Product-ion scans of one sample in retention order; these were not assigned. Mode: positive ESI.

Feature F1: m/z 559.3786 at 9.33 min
```text
87.0452|20
88.0499|9
124.0865|49
125.0922|8
175.1327|8
176.1483|10
253.1429|8
303.2422|11
411.1951|8
412.2723|8
499.2992|10
522.5217|8
539.4909|10
539.5391|12
556.3988|19
556.5300|16
557.5646|15
559.3823|100
```

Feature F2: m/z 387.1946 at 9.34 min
```text
97.0694|9
109.0484|7
133.0855|17
140.0683|7
225.0506|6
295.1948|8
339.3403|9
345.2444|10
371.2302|6
385.2612|27
385.3400|13
387.1975|100
```

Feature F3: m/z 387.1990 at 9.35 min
```text
119.0834|5
179.1432|8
261.1447|6
339.3430|4
340.3495|10
341.2009|9
342.1971|6
382.1779|5
385.0579|5
385.2193|6
385.2595|19
385.2979|10
385.3460|9
387.1972|100
```

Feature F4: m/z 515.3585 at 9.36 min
```text
133.0821|5
156.1032|5
192.9068|6
194.9931|6
244.2309|6
256.2641|8
268.1721|5
278.1086|9
303.0939|6
311.2880|7
345.1517|7
396.2045|5
456.2701|6
473.0422|5
512.5151|9
513.3550|9
513.5081|16
515.3575|100
```

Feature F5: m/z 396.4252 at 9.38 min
```text
145.0991|7
172.1709|17
174.1355|11
227.2019|7
231.2217|10
256.2571|13
299.1686|5
319.0900|9
333.1941|8
372.2022|5
380.3196|9
394.2000|16
394.2792|8
396.4214|100
```

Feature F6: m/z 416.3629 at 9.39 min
```text
119.0869|49
120.0881|8
130.0458|7
151.0755|87
152.0812|7
157.9589|9
181.1205|6
191.1069|24
205.1179|11
219.1377|6
235.1141|9
247.0385|6
261.2303|9
295.2155|8
308.1422|7
360.8337|6
397.3497|7
416.3671|100
```

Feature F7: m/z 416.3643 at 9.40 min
```text
85.0976|3
119.0849|5
121.1060|3
123.0758|5
135.0798|3
148.0875|4
150.0642|4
151.0765|72
152.0834|7
159.0786|3
163.0749|4
176.0779|5
177.0873|4
191.1087|17
205.1211|8
219.1314|4
321.1085|3
416.3659|100
```

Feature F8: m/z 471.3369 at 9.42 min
```text
80.9478|71
85.0654|58
171.0156|63
172.1362|84
250.0240|68
257.1425|74
262.2187|53
269.8674|61
304.9785|53
395.3641|55
427.2645|50
443.3433|47
468.2866|100
468.8546|45
```

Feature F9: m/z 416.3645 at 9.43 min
```text
80.9502|7
109.1062|4
135.0764|3
149.0997|6
150.0695|15
151.0751|69
152.0786|12
163.0714|3
171.0757|3
177.0972|8
189.0931|7
189.1224|3
190.8996|4
191.1055|22
192.1158|9
205.1183|5
207.9948|4
416.3647|100
```

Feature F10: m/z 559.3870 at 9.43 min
```text
87.0450|12
99.0772|6
124.0848|33
151.0775|7
177.0889|5
258.1078|7
266.2823|8
284.2916|8
308.2958|6
457.2747|8
515.3248|10
515.3594|9
516.3249|6
539.5153|7
556.5334|16
557.3657|8
557.8597|6
559.3813|100
```

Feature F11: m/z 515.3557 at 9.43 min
```text
85.1023|6
95.0844|7
98.9833|11
166.0831|12
188.1036|9
190.8999|20
193.0825|10
257.2675|7
364.3767|6
431.3665|10
470.3350|6
494.2771|10
496.6502|6
497.3612|6
512.3940|11
513.3803|6
513.5195|7
515.3561|100
```

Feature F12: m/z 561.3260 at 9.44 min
```text
124.0861|22
125.0904|7
199.1346|9
206.1467|8
251.1694|8
259.1494|7
282.2803|41
310.3157|42
327.3386|16
353.2107|8
413.2864|8
513.0472|8
541.2066|8
552.8699|7
558.9117|8
559.3115|9
559.3852|89
561.3265|100
```

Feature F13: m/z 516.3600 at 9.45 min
```text
87.0433|24
98.9808|12
133.0914|17
153.1158|13
166.1278|12
188.9275|20
237.0128|11
257.2693|9
290.8231|11
349.0866|11
435.2533|12
471.3043|11
487.0207|9
503.1198|11
513.1800|12
513.5309|16
514.3932|24
516.3619|100
```

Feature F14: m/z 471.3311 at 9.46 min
```text
96.0820|7
133.0817|8
134.0117|8
217.0156|7
412.1369|8
468.5475|4
469.3315|14
469.4460|6
471.3261|100
```

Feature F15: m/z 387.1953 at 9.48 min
```text
147.1165|6
205.1501|5
243.1721|4
251.1918|3
285.8691|8
294.9871|6
339.3453|3
341.1759|8
385.2508|20
385.3484|9
387.2005|100
```

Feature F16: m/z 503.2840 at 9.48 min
```text
117.0885|25
168.0785|8
182.1145|10
279.0920|9
357.1961|7
399.2346|22
416.3658|8
457.2779|15
459.3557|10
486.3475|7
488.0002|11
500.3691|7
501.3300|22
501.3591|18
501.4154|6
503.2825|100
```

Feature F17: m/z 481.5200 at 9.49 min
```text
116.9947|7
144.1428|9
147.1132|6
214.2450|8
227.2021|9
228.2340|17
229.2371|6
256.2660|17
271.0515|6
311.1464|6
313.2778|6
403.2983|7
411.2160|6
415.2518|6
443.3911|10
479.3218|29
479.9336|6
481.5156|100
```

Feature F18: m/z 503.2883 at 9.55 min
```text
121.0966|3
199.0964|5
399.2432|4
415.2035|5
457.2785|10
465.0117|4
501.1966|4
501.3426|12
501.3806|17
503.2816|100
```

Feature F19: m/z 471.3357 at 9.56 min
```text
117.0925|46
131.0662|71
138.0639|63
187.0339|69
227.1230|57
293.3075|100
336.3209|86
400.9972|80
413.8473|71
432.0392|69
451.4795|57
468.3347|49
469.3128|49
469.3452|91
```

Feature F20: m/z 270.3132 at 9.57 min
```text
109.0610|6
161.1322|6
195.1202|7
195.1773|5
215.1694|10
230.1413|5
270.3141|100
```

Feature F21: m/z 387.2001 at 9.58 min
```text
97.0993|4
111.1207|7
194.9488|3
197.0175|5
296.1921|3
338.3407|3
339.3450|4
341.1910|14
342.1961|3
360.9543|3
369.3562|5
385.2624|33
387.1974|100
```

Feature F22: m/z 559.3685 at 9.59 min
```text
87.0482|41
107.0831|24
121.1054|33
124.0866|100
203.1230|26
221.1420|26
282.2744|29
315.2386|33
363.2523|20
379.2945|29
435.4102|31
457.2740|42
515.3201|56
515.3677|34
541.3912|26
556.3628|88
557.3715|56
557.4132|25
```

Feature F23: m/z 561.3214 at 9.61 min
```text
87.0823|5
124.0864|7
173.0977|5
282.2826|10
283.2576|4
293.2043|6
310.3118|17
343.1731|6
428.3186|7
473.2719|6
506.4082|4
515.3137|7
518.2161|4
547.3284|4
558.3696|4
559.3763|79
559.5187|37
561.3229|100
```

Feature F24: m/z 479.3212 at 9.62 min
```text
98.9838|100
116.1044|16
131.0869|21
177.1132|19
198.0666|13
228.1812|19
239.1129|23
242.2906|20
256.2598|17
265.2641|17
284.9636|16
306.2119|14
311.1290|18
312.3308|16
431.3580|18
432.9594|15
458.7654|30
479.3216|83
```

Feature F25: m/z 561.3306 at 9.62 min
```text
80.9489|6
124.0875|10
217.1497|5
240.9572|5
271.1506|7
276.7320|8
282.2763|11
310.3058|12
457.2129|9
515.3209|16
516.3214|14
528.4019|6
558.3395|6
559.1417|6
559.2988|7
559.3843|100
559.5394|7
561.3281|84
```

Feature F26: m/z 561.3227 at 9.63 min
```text
124.0886|20
130.1518|4
151.0788|6
242.2802|4
282.2805|20
310.3129|15
321.0187|5
443.2631|5
457.2785|6
508.8025|5
515.3268|8
516.3196|4
536.3640|5
550.7009|7
557.3701|5
559.3783|100
559.5148|14
561.3188|75
```

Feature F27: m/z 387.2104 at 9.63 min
```text
80.9483|22
97.0607|28
183.0651|29
254.0429|54
270.8011|46
341.0933|33
341.1993|100
342.1915|39
351.2094|42
355.7606|28
385.1658|21
385.2660|72
```

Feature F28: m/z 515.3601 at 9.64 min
```text
87.0421|5
191.9017|4
255.1191|6
255.2279|5
256.2655|7
257.2671|6
274.2770|6
284.2715|6
454.2042|6
479.3882|6
504.4264|4
511.3474|4
512.5057|14
515.3561|100
```

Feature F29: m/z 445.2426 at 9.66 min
```text
122.9962|6
151.1076|6
223.0683|6
239.1470|6
253.1944|6
283.3261|9
341.2095|6
357.1907|6
359.1541|6
399.2334|15
429.0832|4
443.2673|8
443.3294|25
445.2381|100
```

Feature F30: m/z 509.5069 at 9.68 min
```text
85.1026|9
126.0105|12
157.1231|13
177.1132|9
253.2554|9
254.2517|87
255.2469|16
271.2788|43
281.2815|9
282.2784|80
283.2814|29
299.2986|27
300.3120|21
495.3977|14
506.6739|9
507.3192|16
507.5398|9
509.5084|100
```

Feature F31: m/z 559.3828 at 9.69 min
```text
87.0431|9
90.9773|5
99.0750|5
117.0901|5
124.0829|20
125.0917|6
175.1695|11
205.0996|7
291.1807|5
315.1438|5
401.2187|4
457.2713|7
543.2896|5
552.6799|9
556.8814|8
557.3685|6
557.5341|5
559.3846|100
```

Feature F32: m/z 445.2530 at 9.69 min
```text
121.1026|19
165.0930|9
181.0892|18
183.1015|13
252.1706|15
299.1332|10
341.1980|43
342.2148|10
379.2651|17
399.1371|13
399.2289|25
400.2423|14
443.2882|49
443.3325|100
```

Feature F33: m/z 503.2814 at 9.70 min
```text
110.0700|4
255.2279|3
311.3086|5
369.2151|4
399.2413|3
411.2773|3
415.2177|4
437.2208|3
438.1888|3
457.2693|15
459.0088|3
501.1628|4
501.3213|8
501.3674|4
503.2834|100
```

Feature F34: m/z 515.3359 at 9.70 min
```text
80.9457|41
83.0484|51
162.1371|51
190.8968|65
191.9005|49
237.2216|35
256.2656|47
271.0786|82
283.2353|59
286.9739|47
330.0836|55
445.7745|51
512.2103|73
512.3801|90
512.5015|100
513.1876|51
513.3665|75
513.5060|100
```

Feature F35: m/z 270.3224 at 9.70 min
```text
113.1315|65
225.1555|62
268.2665|100
```

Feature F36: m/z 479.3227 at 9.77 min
```text
87.0428|10
98.9850|47
117.0021|9
133.9836|10
137.1361|11
189.0961|9
191.1085|9
283.1793|10
284.2982|9
311.1305|8
337.1624|8
431.3060|10
431.3692|7
435.3619|7
437.3609|8
460.3005|8
477.3811|9
479.3209|100
```

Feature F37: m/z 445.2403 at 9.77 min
```text
199.0706|3
223.0195|6
227.2049|4
269.1367|7
341.1953|4
342.1563|5
399.2135|4
400.2225|5
443.0704|8
443.2502|3
443.2885|22
443.3404|11
445.2361|100
```

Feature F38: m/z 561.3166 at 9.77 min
```text
111.1138|8
114.0920|7
124.0846|11
158.9675|8
184.0727|6
282.2775|21
284.1423|8
310.3088|13
460.3398|7
504.3760|6
515.3138|13
515.3475|6
544.5569|8
558.3583|8
559.1273|8
559.3842|100
559.5143|34
559.5850|7
```

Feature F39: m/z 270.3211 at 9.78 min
```text
135.0017|63
135.1158|100
205.1795|70
```

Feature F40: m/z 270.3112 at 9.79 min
```text
85.1029|21
102.0738|7
111.1162|6
115.9479|14
128.1480|6
156.0054|6
158.1874|8
193.1243|9
270.3151|100
```

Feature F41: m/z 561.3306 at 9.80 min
```text
124.0874|13
149.1011|5
223.1295|4
282.2767|8
283.2629|4
310.3111|7
339.2515|6
396.2292|6
457.3004|4
515.3162|4
516.3258|10
517.3265|5
533.1147|4
557.8718|7
559.2612|4
559.3784|88
559.5185|9
561.3223|100
```

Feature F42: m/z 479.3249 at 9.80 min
```text
85.1016|8
98.9879|16
100.9835|12
177.1660|7
226.0749|7
267.1776|13
268.1755|6
295.0831|6
310.7222|5
311.1341|10
311.2892|8
323.2633|7
395.8498|5
431.3665|12
433.1115|7
435.3567|7
477.3099|8
479.3210|100
```

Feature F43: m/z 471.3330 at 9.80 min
```text
101.0705|5
172.1132|5
175.1377|5
187.0394|7
281.1526|6
293.1196|5
301.1290|5
302.2258|6
315.2311|6
329.1506|9
384.2473|6
410.9870|13
412.2761|7
468.4304|7
469.0335|5
469.1795|6
469.3177|12
471.3297|100
```

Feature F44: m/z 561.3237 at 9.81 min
```text
87.0396|5
124.0825|8
125.0786|4
145.0944|4
282.2826|20
515.3146|10
516.3112|6
523.5670|5
559.3815|100
559.5162|26
561.3256|80
```

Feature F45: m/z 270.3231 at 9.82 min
```text
111.1209|91
156.0099|100
189.1110|100
```

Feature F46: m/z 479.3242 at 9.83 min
```text
87.0436|4
98.9841|26
116.9952|4
124.9381|14
193.1193|4
229.1146|4
267.1689|17
311.1185|4
363.1544|4
366.0671|4
377.1718|5
410.1286|6
431.3266|8
435.3671|13
476.2821|7
477.2461|5
477.3027|4
479.3251|100
```

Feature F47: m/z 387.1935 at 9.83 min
```text
80.9474|6
189.1678|5
324.3221|5
333.1497|6
341.1944|16
383.7288|5
385.2619|13
387.1971|100
```

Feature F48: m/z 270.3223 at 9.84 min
```text
109.1079|68
127.0953|68
156.1709|100
```

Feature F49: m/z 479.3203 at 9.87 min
```text
81.0688|6
87.0438|5
98.9858|23
124.9230|7
180.8745|6
185.1110|7
189.1013|9
205.8901|6
253.1420|8
268.1737|5
291.1815|6
310.9868|4
311.1382|4
365.9624|6
420.2351|7
435.3691|8
477.1947|4
479.3233|100
```

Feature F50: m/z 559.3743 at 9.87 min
```text
87.0439|100
124.0860|42
145.0893|53
182.1208|34
226.1181|39
247.0357|37
248.2255|36
255.2350|42
317.0154|37
457.2843|54
515.3120|78
516.3092|31
556.3643|63
556.4355|41
557.2830|32
557.3625|83
557.3918|58
557.4376|44
```

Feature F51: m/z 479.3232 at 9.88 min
```text
98.9516|5
98.9831|35
124.9377|5
139.1100|5
194.9728|6
213.1172|8
239.0419|6
263.1383|7
306.9844|6
361.1994|6
394.4081|5
409.2123|8
430.2377|7
435.3635|6
454.9975|9
476.4172|9
477.4279|7
479.3230|100
```

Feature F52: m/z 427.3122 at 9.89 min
```text
165.0843|100
177.0487|75
248.2180|86
322.1903|75
351.1698|44
425.1500|61
```

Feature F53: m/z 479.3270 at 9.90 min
```text
87.0495|7
98.9849|21
124.9377|19
126.0605|4
140.1485|5
155.1755|6
167.0731|4
267.1638|3
282.2737|5
295.1434|4
311.1353|8
377.3283|3
403.1386|4
459.2741|5
461.3890|7
479.3232|100
```

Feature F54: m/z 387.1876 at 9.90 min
```text
174.1621|41
283.1464|22
296.1910|27
318.9939|18
341.1831|20
365.6762|52
384.4032|40
385.1369|30
385.2578|100
385.3125|36
```

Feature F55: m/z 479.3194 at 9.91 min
```text
98.9845|10
116.9928|4
124.9358|3
190.8986|3
267.1182|4
268.1676|4
311.1345|7
321.1652|4
323.2139|4
345.2452|5
396.9578|4
401.1052|5
434.1570|4
436.3625|3
437.3447|4
447.0910|4
476.4213|4
479.3244|100
```

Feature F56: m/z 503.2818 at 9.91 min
```text
111.0789|6
191.0294|5
200.1745|9
297.1389|6
399.2368|5
411.2982|5
434.0014|4
437.1890|5
441.9469|10
443.2917|13
443.3389|7
457.2749|17
458.2888|13
501.3308|5
501.3759|14
503.2833|100
```

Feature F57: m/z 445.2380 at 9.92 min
```text
133.0893|5
135.1189|4
208.9598|5
222.0690|6
316.7871|4
353.2047|4
389.0855|4
399.2324|6
400.2303|4
402.1568|5
403.9402|4
404.9700|3
441.8301|4
442.4380|3
443.2550|4
443.2946|18
443.3279|11
445.2392|100
```

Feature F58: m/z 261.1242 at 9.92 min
```text
138.1027|100
220.0602|53
233.1454|71
```

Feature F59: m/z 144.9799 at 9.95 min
```text
121.9660|100
131.9614|14
144.9828|21
```

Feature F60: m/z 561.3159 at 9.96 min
```text
151.1542|6
158.9668|7
226.9620|7
252.9651|4
275.2384|6
282.2749|6
283.9727|5
327.3413|5
457.2712|9
469.3132|5
479.3112|6
515.3134|11
515.9093|7
558.3796|4
559.3161|5
559.3839|100
559.5305|22
559.6124|5
```

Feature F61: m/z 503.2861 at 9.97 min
```text
172.1135|5
342.9464|5
358.1870|3
437.1950|3
455.3021|5
456.0931|4
457.2797|12
458.2934|8
483.0057|3
496.0894|6
501.3193|6
501.4469|4
503.2840|100
```

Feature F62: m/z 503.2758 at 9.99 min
```text
251.1286|8
311.2374|4
311.2994|6
399.2369|3
400.2513|4
415.2260|5
457.2133|4
457.2811|12
457.4660|5
458.2870|3
501.3293|14
501.3831|3
503.2801|100
```

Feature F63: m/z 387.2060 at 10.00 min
```text
135.1176|5
184.8858|5
216.9204|7
302.9613|3
341.1883|14
345.2051|3
375.8224|5
385.1794|4
385.2589|25
387.2003|100
```

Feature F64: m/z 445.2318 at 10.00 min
```text
277.0694|21
283.1608|26
304.9686|20
309.7774|26
334.1881|35
353.2291|49
354.2396|34
374.8855|19
399.1928|24
399.2327|34
400.2227|23
401.2549|18
426.3326|21
443.2971|100
443.3385|87
```

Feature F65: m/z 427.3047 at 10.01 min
```text
90.9770|9
96.0905|4
101.1395|5
109.0988|6
119.0852|7
165.0914|5
167.0747|5
173.0966|5
350.1842|4
369.8893|5
371.1793|4
373.2809|4
424.4476|12
425.1625|4
425.2551|4
425.3236|4
427.3018|100
```

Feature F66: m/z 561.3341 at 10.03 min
```text
80.9462|7
124.0880|7
134.0841|7
151.0447|6
158.9684|13
189.9537|6
261.2245|5
310.3206|6
353.2417|9
379.0126|5
393.0972|6
479.3246|10
515.3186|15
532.4905|5
557.4434|5
559.3201|11
559.3777|100
559.5235|21
```

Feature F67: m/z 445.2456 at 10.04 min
```text
107.9668|5
139.0797|6
180.0441|7
198.9733|5
249.1868|5
251.1619|5
353.2210|3
381.0106|6
397.9624|4
399.2336|20
442.4324|3
443.2963|20
443.3345|23
445.2404|100
```

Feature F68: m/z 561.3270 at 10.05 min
```text
124.0828|5
170.9438|4
183.0642|4
201.1045|4
233.1711|4
310.3054|16
324.3571|5
375.0147|8
411.2749|4
415.2245|4
443.3147|3
457.2815|8
479.3209|6
515.3147|8
525.8829|5
559.3817|71
559.5164|27
561.3253|100
```

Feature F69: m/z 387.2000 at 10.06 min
```text
137.0940|8
181.9526|6
219.0186|5
283.1519|4
324.2559|6
341.1892|5
342.1913|8
349.1551|9
370.3239|4
380.1135|4
385.1077|6
385.1882|4
385.2611|52
387.1972|100
```

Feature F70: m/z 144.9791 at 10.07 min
```text
121.9652|100
131.9620|11
144.9822|12
```

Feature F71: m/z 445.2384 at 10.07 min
```text
88.0503|5
183.0592|4
222.9708|5
227.0632|4
341.1944|5
369.2329|6
371.2222|6
399.2405|7
404.9653|4
442.3148|4
442.4378|4
443.0183|4
443.2325|11
443.3004|19
443.3406|14
443.4343|4
445.2395|100
```

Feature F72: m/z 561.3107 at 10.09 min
```text
226.9476|11
298.2698|7
310.3051|19
393.2153|7
400.2369|7
411.2636|7
414.7488|10
415.2434|10
457.2858|16
458.2997|10
515.3037|17
516.3311|12
558.5081|8
559.1268|8
559.2515|7
559.3831|100
559.5254|18
559.6934|7
```

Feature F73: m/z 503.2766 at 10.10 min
```text
168.0752|6
203.1259|5
331.1814|5
333.1102|5
367.3109|4
385.2798|5
400.1484|5
400.2452|4
457.2196|4
457.2828|16
458.2826|4
484.9905|7
500.9692|3
501.3222|20
503.2815|100
```

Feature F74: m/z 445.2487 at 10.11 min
```text
81.0681|18
137.0927|15
158.9647|13
208.9603|16
283.1518|13
311.1851|14
319.1246|25
341.1992|33
364.8836|25
385.7926|16
399.2267|29
400.2418|29
400.7055|15
408.9701|14
427.3559|14
443.2871|57
443.3358|100
443.4566|18
```

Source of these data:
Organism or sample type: Homo sapiens
Acquired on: maXis
Study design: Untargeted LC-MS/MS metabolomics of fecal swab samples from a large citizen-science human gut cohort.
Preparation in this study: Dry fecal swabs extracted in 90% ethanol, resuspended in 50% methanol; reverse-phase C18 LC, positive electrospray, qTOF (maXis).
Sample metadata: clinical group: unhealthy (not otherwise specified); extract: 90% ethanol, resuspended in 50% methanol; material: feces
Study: AmericanGut3K dataset
